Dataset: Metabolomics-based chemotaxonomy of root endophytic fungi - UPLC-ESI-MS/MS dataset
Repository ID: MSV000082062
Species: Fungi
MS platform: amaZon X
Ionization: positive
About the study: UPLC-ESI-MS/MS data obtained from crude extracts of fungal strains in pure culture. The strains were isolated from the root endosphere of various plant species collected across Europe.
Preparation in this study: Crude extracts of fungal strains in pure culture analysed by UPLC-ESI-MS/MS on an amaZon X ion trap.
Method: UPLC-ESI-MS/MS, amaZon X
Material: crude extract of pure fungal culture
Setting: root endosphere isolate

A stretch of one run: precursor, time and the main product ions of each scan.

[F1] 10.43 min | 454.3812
m/z 437.070  31; 436.087  100; 298.001  6; 285.963  8; 255.975  16; 230.988  5; 229.999  33.

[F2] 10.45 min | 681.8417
m/z 666.330  13; 665.357  25; 664.346  62; 638.293  17; 637.320  26; 636.333  50; 555.247  18; 554.261  34; 553.249  100; 539.238  20; 536.270  15; 535.239  35; 450.137  7; 404.929  10; 377.094  7; 376.147  6; 350.954  8; 349.917  7.

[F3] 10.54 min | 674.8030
m/z 657.323  33; 656.314  100; 638.360  15; 628.339  20; 520.206  20; 514.216  20; 513.187  57; 495.192  14; 429.192  13; 428.152  51; 410.189  11; 400.132  15; 377.143  25; 359.116  23; 341.210  12; 304.151  16; 303.146  69; 246.989  66.

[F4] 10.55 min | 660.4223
m/z 643.278  44; 642.306  100; 641.322  38; 631.320  9; 529.205  9; 515.205  16; 514.261  11; 513.163  17; 495.196  10; 428.140  38; 400.161  10; 377.099  26; 359.167  24; 303.149  62; 285.144  11; 282.999  13; 232.917  16; 231.961  20.

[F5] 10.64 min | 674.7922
m/z 658.348  14; 657.319  34; 656.330  100; 638.344  15; 628.346  14; 520.243  24; 515.284  12; 513.225  49; 495.228  22; 466.004  12; 429.095  11; 428.134  33; 400.160  16; 377.112  27; 359.083  23; 304.131  20; 303.177  62; 246.996  65.

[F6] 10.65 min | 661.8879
m/z 645.315  43; 644.326  100; 643.392  30; 642.322  41; 616.300  25; 573.246  64; 555.301  23; 501.202  36; 483.211  31; 431.219  19; 430.131  97; 412.117  91; 402.143  22; 384.124  34; 304.200  20; 303.130  89; 285.125  38; 232.997  47.

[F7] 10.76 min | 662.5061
m/z 645.361  15; 644.295  65; 643.309  100; 642.323  61; 624.358  19; 579.071  13; 573.275  20; 481.084  75; 430.135  37; 428.228  16; 412.109  25; 359.166  25; 304.095  14; 303.134  41; 285.104  13; 233.008  21; 231.979  23; 215.018  14.

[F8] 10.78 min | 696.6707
m/z 680.346  8; 679.289  7; 678.284  25; 677.353  13; 668.370  7; 652.357  8; 651.282  9; 650.257  14; 613.173  8; 555.307  15; 554.274  33; 553.230  100; 535.285  12; 423.116  13; 419.978  10; 405.111  16; 363.922  8; 268.950  9.

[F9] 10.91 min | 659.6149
m/z 643.311  30; 642.310  100; 641.358  59; 624.285  9; 514.259  8; 513.274  17; 495.262  11; 459.060  14; 428.116  31; 410.152  9; 377.158  13; 359.124  24; 304.119  8; 303.161  39; 283.017  12; 232.967  7; 231.995  21; 214.030  7.

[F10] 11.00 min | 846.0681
m/z 828.424  6; 803.610  4; 802.491  7; 801.483  8; 800.429  5; 683.368  45; 682.396  50; 681.414  100.

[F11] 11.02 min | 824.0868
m/z 808.429  23; 807.411  25; 806.475  54; 805.507  9; 788.468  6; 661.400  29; 660.391  46; 659.395  100; 644.366  7; 643.342  9; 642.346  10; 594.361  10; 593.355  6; 592.323  15; 523.246  12; 371.116  6; 357.096  5; 303.175  9.

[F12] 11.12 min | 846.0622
m/z 828.390  4; 801.432  5; 800.437  4; 683.355  27; 682.349  47; 681.409  100.

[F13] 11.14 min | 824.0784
m/z 808.434  12; 807.487  23; 806.466  46; 805.461  11; 788.443  9; 741.334  7; 661.336  11; 660.333  53; 659.381  100; 642.375  14; 641.336  7; 594.269  6; 592.373  13; 589.348  11; 523.298  7; 428.196  7; 371.096  7; 303.155  7.

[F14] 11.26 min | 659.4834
m/z 643.333  22; 642.311  100; 641.321  61; 640.267  13; 639.269  9; 624.369  15; 513.207  13; 495.287  13; 428.140  19; 400.194  6; 377.199  13; 360.089  6; 359.139  17; 341.052  8; 304.068  6; 303.143  37; 282.986  11; 231.982  16.

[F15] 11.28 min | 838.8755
m/z 821.472  11; 820.418  32; 819.352  24; 719.511  10; 684.359  14; 677.384  8; 675.339  35; 674.370  100; 657.359  7; 656.339  19; 593.347  8; 592.357  19; 564.320  7; 513.294  7; 467.201  7; 428.140  7; 303.174  8; 247.026  9.

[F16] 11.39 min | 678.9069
m/z 661.486  17; 659.209  16; 658.348  22; 641.249  14; 598.159  24; 597.155  75; 580.078  15; 579.144  38; 535.413  18; 481.967  23; 481.049  100; 463.867  16; 463.079  23; 462.510  15; 462.132  15; 349.823  14; 329.955  20; 328.989  57.

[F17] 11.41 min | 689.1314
m/z 673.323  22; 672.376  93; 671.375  91; 670.387  100; 669.357  27; 642.426  22; 549.428  37; 543.259  24; 513.165  23; 468.051  26; 458.178  54; 428.159  23; 387.139  29; 331.148  66; 303.131  33; 232.973  18; 231.983  64; 213.962  26.

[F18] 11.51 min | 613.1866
m/z 597.270  5; 533.100  10; 532.077  56; 531.074  100; 530.212  4; 410.943  5; 397.069  8; 371.078  6; 306.963  4.

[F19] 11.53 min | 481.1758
m/z 400.074  5; 396.990  13; 356.058  24; 355.032  100; 283.025  25; 239.055  9; 228.884  17; 227.942  7; 226.877  34.

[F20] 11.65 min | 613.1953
m/z 597.266  23; 597.122  25; 595.324  33; 594.245  31; 593.284  25; 567.351  44; 553.244  30; 533.087  22; 532.140  100; 531.065  91; 415.078  24; 396.965  20; 373.205  18; 371.082  19; 333.909  30; 328.941  20; 308.004  25; 285.064  29.

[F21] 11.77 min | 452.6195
m/z 435.135  9; 313.226  19; 312.244  100; 310.231  11; 184.147  4; 172.163  7.

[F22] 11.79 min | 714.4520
m/z 709.518  6; 697.414  42; 696.400  100; 695.664  8; 695.275  11; 694.438  20; 682.383  8; 666.327  6; 641.368  19; 640.418  57; 623.239  6; 543.221  6; 454.140  10; 453.178  7; 437.123  6; 436.134  20; 435.125  12; 377.140  7.

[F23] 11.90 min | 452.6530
m/z 435.137  11; 368.159  4; 314.275  4; 313.235  25; 312.215  100; 310.269  14; 184.134  5; 172.114  9.

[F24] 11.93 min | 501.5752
m/z 482.021  5; 438.040  5; 420.940  18; 419.930  29; 418.949  100; 418.067  5; 338.958  25; 337.970  16; 336.963  45; 304.890  5; 271.048  6; 270.149  6.

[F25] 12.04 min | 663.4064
m/z 661.428  41; 646.354  19; 645.445  20; 644.337  83; 627.327  11; 626.266  41; 608.289  10; 607.293  58; 582.126  57; 581.120  100; 580.093  81; 551.178  26; 523.376  53; 498.060  18; 495.133  11; 489.226  12; 467.181  15; 318.884  11.

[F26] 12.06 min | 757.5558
m/z 755.565  39; 741.587  17; 740.479  33; 739.443  68; 738.460  100; 737.497  73; 722.485  18; 676.230  31; 675.368  34; 674.452  16; 671.568  16; 669.404  26; 576.504  19; 503.152  21; 502.168  18; 501.290  26; 497.348  19; 344.139  19.

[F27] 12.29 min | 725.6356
m/z 707.369  14; 706.383  5; 695.439  5; 695.169  6; 689.476  5; 644.393  12; 454.117  12; 453.147  66; 436.112  25; 435.110  100; 423.168  11; 417.145  14; 406.192  5; 405.108  12.

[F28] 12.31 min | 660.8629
m/z 644.324  8; 642.299  11; 641.370  11; 581.354  4; 580.130  12; 579.006  5; 578.049  16; 577.085  19; 497.953  6; 477.102  8; 428.046  4; 381.114  33; 380.153  100; 231.983  6.

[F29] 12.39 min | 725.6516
m/z 708.440  5; 707.431  16; 695.383  10; 689.458  8; 454.134  13; 453.108  61; 436.101  23; 435.105  100; 423.090  7; 417.125  15; 405.098  8.

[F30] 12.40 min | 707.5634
m/z 705.480  28; 690.422  26; 689.375  76; 672.357  7; 671.525  9; 631.394  6; 454.125  7; 453.190  19; 436.145  21; 435.093  100; 423.116  6; 418.101  12; 417.132  50; 405.121  12; 399.149  23; 377.103  9; 359.044  6; 295.069  9.
